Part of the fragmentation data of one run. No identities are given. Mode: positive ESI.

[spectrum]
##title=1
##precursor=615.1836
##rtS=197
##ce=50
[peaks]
- [481.1276, 8]
- [482.1345, 15]
- [495.1422, 10]
- [496.1492, 45]
- [497.1555, 69]
- [498.1503, 14]
- [556.1699, 77]
- [557.1616, 20]
- [615.1819, 100]

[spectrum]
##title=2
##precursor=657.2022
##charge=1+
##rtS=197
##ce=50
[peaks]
- [95.0098, 80]
- [131.0529, 80]
- [146.4764, 81]
- [445.8939, 100]

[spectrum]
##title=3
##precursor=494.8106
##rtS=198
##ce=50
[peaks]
- [67.9992, 75]
- [82.2263, 86]
- [84.0305, 90]
- [228.4297, 100]

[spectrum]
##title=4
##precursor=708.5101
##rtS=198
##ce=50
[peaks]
- [239.1662, 29]
- [327.0779, 100]
- [383.1369, 42]
- [495.2674, 89]
- [551.3276, 69]

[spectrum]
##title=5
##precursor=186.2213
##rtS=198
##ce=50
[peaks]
- [85.5795, 91]
- [137.6058, 79]
- [138.4328, 68]
- [186.2191, 100]

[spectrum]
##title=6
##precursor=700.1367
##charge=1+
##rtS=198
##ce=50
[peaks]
- [154.9738, 82]
- [192.9895, 74]
- [557.4859, 77]
- [665.3168, 100]

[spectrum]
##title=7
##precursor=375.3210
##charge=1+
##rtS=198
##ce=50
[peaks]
- [53.4316, 100]
- [71.1127, 94]
- [231.8099, 92]
- [327.5922, 89]

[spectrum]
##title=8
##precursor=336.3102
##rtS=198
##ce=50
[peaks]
- [50.0673, 81]
- [50.4847, 100]
- [64.9527, 91]
- [84.2786, 82]
- [255.4362, 92]

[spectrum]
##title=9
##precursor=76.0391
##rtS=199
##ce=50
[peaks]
- [42.1847, 44]
- [43.2167, 43]
- [43.7365, 43]
- [50.7702, 43]
- [56.1067, 41]
- [57.0682, 44]
- [76.0391, 100]

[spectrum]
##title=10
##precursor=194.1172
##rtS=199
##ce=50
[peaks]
- [58.0650, 39]
- [107.0497, 20]
- [135.0442, 99]
- [142.8961, 21]
- [194.1173, 100]

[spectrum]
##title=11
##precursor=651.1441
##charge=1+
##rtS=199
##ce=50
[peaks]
- [68.8872, 13]
- [72.9617, 13]
- [89.0584, 16]
- [152.8183, 17]
- [482.1174, 32]
- [483.1278, 45]
- [497.1416, 53]
- [498.1557, 42]
- [541.1286, 43]
- [542.1370, 33]
- [556.1528, 23]
- [557.1620, 74]
- [574.2690, 15]
- [615.1672, 100]
- [616.1744, 26]
- [651.1426, 22]

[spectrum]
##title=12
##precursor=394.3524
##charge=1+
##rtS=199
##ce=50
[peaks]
- [97.1316, 84]
- [209.1384, 87]
- [242.0714, 87]
- [279.2737, 94]
- [367.3131, 100]
- [386.1943, 77]

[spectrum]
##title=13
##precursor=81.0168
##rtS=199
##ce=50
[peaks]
- [54.0337, 15]
- [65.9935, 26]
- [81.0169, 100]

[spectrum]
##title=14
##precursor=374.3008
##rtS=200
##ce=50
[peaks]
- [59.9664, 86]
- [74.4358, 100]
- [90.5188, 90]
- [95.0054, 82]
- [95.7433, 95]
- [106.2855, 85]

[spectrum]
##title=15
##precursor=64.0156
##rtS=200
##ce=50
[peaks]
- [44.0315, 90]
- [55.8687, 100]

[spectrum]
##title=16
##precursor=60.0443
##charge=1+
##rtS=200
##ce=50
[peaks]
- [42.0337, 1]
- [43.0178, 30]
- [44.0494, 2]
- [45.0572, 1]
- [60.0443, 100]

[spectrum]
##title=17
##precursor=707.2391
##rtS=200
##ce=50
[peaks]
- [95.0753, 95]
- [111.4796, 85]
- [134.3754, 89]
- [163.3503, 85]
- [560.9961, 100]

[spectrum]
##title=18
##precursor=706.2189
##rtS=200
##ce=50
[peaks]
- [154.8601, 37]
- [418.0787, 36]
- [509.8352, 35]
- [557.1654, 61]
- [616.1753, 100]

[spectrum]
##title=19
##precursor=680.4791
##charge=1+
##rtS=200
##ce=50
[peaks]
- [76.9605, 82]
- [124.9731, 74]
- [139.8824, 80]
- [150.8463, 76]
- [156.9147, 75]
- [165.1759, 79]
- [173.9162, 79]
- [213.2411, 92]
- [224.9433, 74]
- [250.8332, 76]
- [270.0363, 74]
- [299.3199, 77]
- [302.8755, 89]
- [318.3191, 73]
- [388.1672, 77]
- [472.4586, 81]
- [548.3223, 78]
- [573.7985, 100]
- [615.7422, 83]
- [619.6193, 80]
- [621.3941, 78]
- [648.3423, 74]

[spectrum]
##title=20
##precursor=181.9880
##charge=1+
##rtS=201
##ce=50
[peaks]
- [48.1314, 94]
- [52.4034, 88]
- [56.4172, 100]
- [113.8907, 92]

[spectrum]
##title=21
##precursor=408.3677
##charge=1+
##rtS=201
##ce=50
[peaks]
- [84.9009, 83]
- [87.4484, 89]
- [111.9019, 99]
- [157.2307, 92]
- [308.9370, 100]

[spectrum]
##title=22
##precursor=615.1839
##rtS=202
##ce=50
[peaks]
- [89.8838, 7]
- [107.1395, 7]
- [189.9534, 7]
- [201.9414, 7]
- [267.8610, 7]
- [312.2742, 7]
- [480.1262, 10]
- [482.1338, 11]
- [496.1512, 47]
- [497.1553, 67]
- [498.1508, 17]
- [556.1682, 81]
- [615.1815, 100]

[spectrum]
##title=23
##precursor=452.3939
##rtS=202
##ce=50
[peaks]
- [53.9476, 90]
- [101.9782, 95]
- [275.1978, 100]
- [431.9486, 99]

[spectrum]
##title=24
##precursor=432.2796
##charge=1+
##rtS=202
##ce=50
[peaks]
- [68.7596, 96]
- [81.8323, 84]
- [176.8905, 89]
- [180.1378, 100]
- [305.2394, 80]

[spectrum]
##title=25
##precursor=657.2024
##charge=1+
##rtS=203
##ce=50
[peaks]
- [72.4276, 73]
- [74.6821, 72]
- [104.5065, 81]
- [106.6493, 86]
- [235.3854, 100]
- [403.6320, 85]
- [416.1325, 82]

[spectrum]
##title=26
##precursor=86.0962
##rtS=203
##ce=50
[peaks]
- [68.6948, 48]
- [86.0965, 100]

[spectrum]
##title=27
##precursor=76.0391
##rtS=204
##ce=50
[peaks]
- [76.0394, 100]

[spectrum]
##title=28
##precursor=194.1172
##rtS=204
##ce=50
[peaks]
- [58.0652, 39]
- [107.0490, 30]
- [135.0444, 100]
- [172.1586, 18]
- [194.1187, 58]

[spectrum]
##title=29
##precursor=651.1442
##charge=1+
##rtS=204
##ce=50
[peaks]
- [82.9408, 13]
- [243.7484, 15]
- [424.8648, 14]
- [482.1185, 29]
- [483.1268, 43]
- [497.1425, 36]
- [498.1515, 36]
- [542.1362, 20]
- [556.1500, 16]
- [557.1619, 27]
- [615.1705, 100]
- [651.1476, 29]

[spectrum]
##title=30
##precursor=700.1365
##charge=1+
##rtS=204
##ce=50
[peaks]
- [87.9109, 80]
- [132.1857, 81]
- [153.2770, 76]
- [159.4085, 79]
- [190.3779, 100]
- [417.5671, 90]

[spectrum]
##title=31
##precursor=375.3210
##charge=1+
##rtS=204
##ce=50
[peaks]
- [94.2047, 99]
- [148.6188, 94]
- [354.4583, 100]

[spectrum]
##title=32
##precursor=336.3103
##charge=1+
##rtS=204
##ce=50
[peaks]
- [59.0247, 79]
- [87.9602, 100]
- [239.1423, 90]
- [245.8348, 99]

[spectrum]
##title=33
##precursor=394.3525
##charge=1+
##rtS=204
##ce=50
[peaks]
- [89.0595, 100]
- [197.7906, 63]
- [310.0067, 68]

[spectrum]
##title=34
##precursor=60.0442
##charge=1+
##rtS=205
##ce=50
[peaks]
- [42.0337, 1]
- [43.0177, 30]
- [44.0494, 2]
- [45.0572, 1]
- [60.0443, 100]

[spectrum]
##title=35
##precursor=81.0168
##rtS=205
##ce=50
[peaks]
- [65.9934, 30]
- [81.0169, 100]

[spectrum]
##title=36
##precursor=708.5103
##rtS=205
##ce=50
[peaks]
- [173.1972, 29]
- [247.0537, 29]
- [327.0773, 63]
- [344.0724, 26]
- [361.6928, 29]
- [383.1392, 52]
- [439.2028, 64]
- [469.1894, 30]
- [495.2648, 100]
- [551.3203, 76]

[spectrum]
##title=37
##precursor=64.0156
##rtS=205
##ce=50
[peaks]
- [46.8251, 95]
- [50.6602, 87]
- [54.6059, 100]
- [59.7482, 100]

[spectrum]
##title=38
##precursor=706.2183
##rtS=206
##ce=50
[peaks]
- [127.0517, 32]
- [197.1087, 28]
- [557.1630, 51]
- [616.1765, 100]

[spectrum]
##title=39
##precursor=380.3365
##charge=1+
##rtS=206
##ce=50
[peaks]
- [79.2145, 96]
- [85.6047, 94]
- [109.4113, 100]
- [132.5708, 100]
- [295.4961, 97]

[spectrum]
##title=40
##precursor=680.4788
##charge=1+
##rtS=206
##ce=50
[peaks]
- [86.5314, 92]
- [91.5872, 92]
- [101.2568, 91]
- [112.3768, 100]
- [131.7850, 82]
- [134.0226, 92]
- [163.8148, 90]
- [222.7120, 88]

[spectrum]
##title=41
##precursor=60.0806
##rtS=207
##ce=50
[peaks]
- [42.0337, 4]
- [43.0178, 100]
- [44.0494, 4]
- [45.0572, 3]
- [60.0807, 43]

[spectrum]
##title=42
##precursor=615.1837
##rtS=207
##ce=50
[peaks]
- [65.9498, 11]
- [481.1303, 10]
- [495.1469, 15]
- [496.1518, 38]
- [497.1544, 64]
- [498.1422, 16]
- [556.1699, 73]
- [557.1683, 10]
- [615.1828, 100]

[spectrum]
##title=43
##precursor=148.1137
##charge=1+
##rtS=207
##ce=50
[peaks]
- [45.0336, 15]
- [60.0808, 24]
- [89.0404, 13]
- [148.1137, 100]

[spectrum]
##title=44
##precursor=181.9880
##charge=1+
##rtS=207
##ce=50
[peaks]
- [42.2285, 91]
- [42.3255, 96]
- [47.7865, 87]
- [54.0715, 85]
- [63.9172, 100]
- [170.0049, 94]

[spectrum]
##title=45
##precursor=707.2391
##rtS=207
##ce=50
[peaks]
- [85.7924, 61]
- [91.8517, 75]
- [103.4135, 59]
- [155.2380, 70]
- [171.7236, 66]
- [180.8990, 67]
- [216.4897, 59]
- [496.0939, 74]
- [617.1790, 100]

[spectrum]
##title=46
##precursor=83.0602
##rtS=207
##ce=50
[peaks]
- [42.0338, 100]
- [83.0605, 17]

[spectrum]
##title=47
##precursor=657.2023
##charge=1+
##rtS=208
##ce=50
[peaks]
- [79.7590, 88]
- [112.7783, 83]
- [211.2506, 86]
- [263.6647, 100]
- [380.5193, 78]
- [454.7935, 89]

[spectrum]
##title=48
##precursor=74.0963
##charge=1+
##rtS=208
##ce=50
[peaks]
- [48.6051, 100]

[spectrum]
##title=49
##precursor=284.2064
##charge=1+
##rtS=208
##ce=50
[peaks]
- [69.8655, 100]
- [210.1880, 86]

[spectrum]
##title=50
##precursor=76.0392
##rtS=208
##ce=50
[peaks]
- [48.8773, 22]
- [73.2778, 24]
- [76.0392, 100]

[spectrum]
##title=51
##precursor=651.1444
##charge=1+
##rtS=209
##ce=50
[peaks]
- [341.3701, 23]
- [482.1134, 28]
- [483.1267, 79]
- [497.1432, 58]
- [498.1484, 47]
- [541.1355, 40]
- [542.1392, 40]
- [557.1622, 56]
- [615.1705, 100]
- [651.1413, 56]

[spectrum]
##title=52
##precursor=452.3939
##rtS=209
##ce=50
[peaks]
- [64.2097, 53]
- [64.6015, 59]
- [80.0081, 53]
- [81.3458, 57]
- [89.0599, 100]
- [406.4545, 54]

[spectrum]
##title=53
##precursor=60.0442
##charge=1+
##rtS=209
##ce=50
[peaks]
- [42.0338, 1]
- [43.0178, 32]
- [44.0494, 1]
- [45.0573, 1]
- [60.0443, 100]

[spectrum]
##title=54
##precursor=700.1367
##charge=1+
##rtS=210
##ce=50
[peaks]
- [95.0254, 81]
- [123.5221, 85]
- [165.5227, 84]
- [169.3194, 100]

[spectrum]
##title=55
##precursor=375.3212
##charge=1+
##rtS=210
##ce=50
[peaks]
- [52.8313, 80]
- [55.4265, 83]
- [59.4602, 89]
- [68.2006, 98]
- [120.2327, 87]
- [128.2232, 81]
- [130.6335, 100]
- [179.6737, 85]
- [296.8340, 96]

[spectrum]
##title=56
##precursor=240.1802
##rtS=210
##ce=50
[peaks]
- [60.5392, 94]
- [63.8307, 100]
- [68.2655, 94]
- [73.6373, 98]
- [111.1781, 81]
- [166.4536, 81]

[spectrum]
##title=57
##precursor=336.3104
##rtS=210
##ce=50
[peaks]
- [57.3608, 87]
- [127.4671, 100]
- [311.3021, 85]

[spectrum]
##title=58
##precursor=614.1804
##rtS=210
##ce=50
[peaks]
- [66.9687, 5]
- [95.0463, 5]
- [233.1112, 4]
- [332.3257, 6]
- [394.9604, 6]
- [436.2006, 5]
- [466.1122, 9]
- [480.1216, 10]
- [481.1313, 19]
- [495.1476, 57]
- [496.1551, 91]
- [555.1677, 84]
- [614.1815, 100]

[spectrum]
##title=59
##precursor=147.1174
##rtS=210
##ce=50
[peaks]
- [45.0334, 13]
- [60.0808, 26]
- [64.9273, 35]
- [123.9644, 51]
- [147.1171, 100]

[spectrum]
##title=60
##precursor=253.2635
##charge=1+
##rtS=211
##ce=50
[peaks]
- [59.8529, 21]
- [85.9585, 19]
- [223.4179, 24]
- [228.4214, 28]
- [247.7956, 23]
- [253.2654, 100]

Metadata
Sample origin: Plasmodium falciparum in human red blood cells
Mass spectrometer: Thermo Orbitrap Exploris 240
Time: 8 h
Strain: PfD7-GFP
Health: infected
Material: red blood cells
Treatment: vehicle (DMSO)
Run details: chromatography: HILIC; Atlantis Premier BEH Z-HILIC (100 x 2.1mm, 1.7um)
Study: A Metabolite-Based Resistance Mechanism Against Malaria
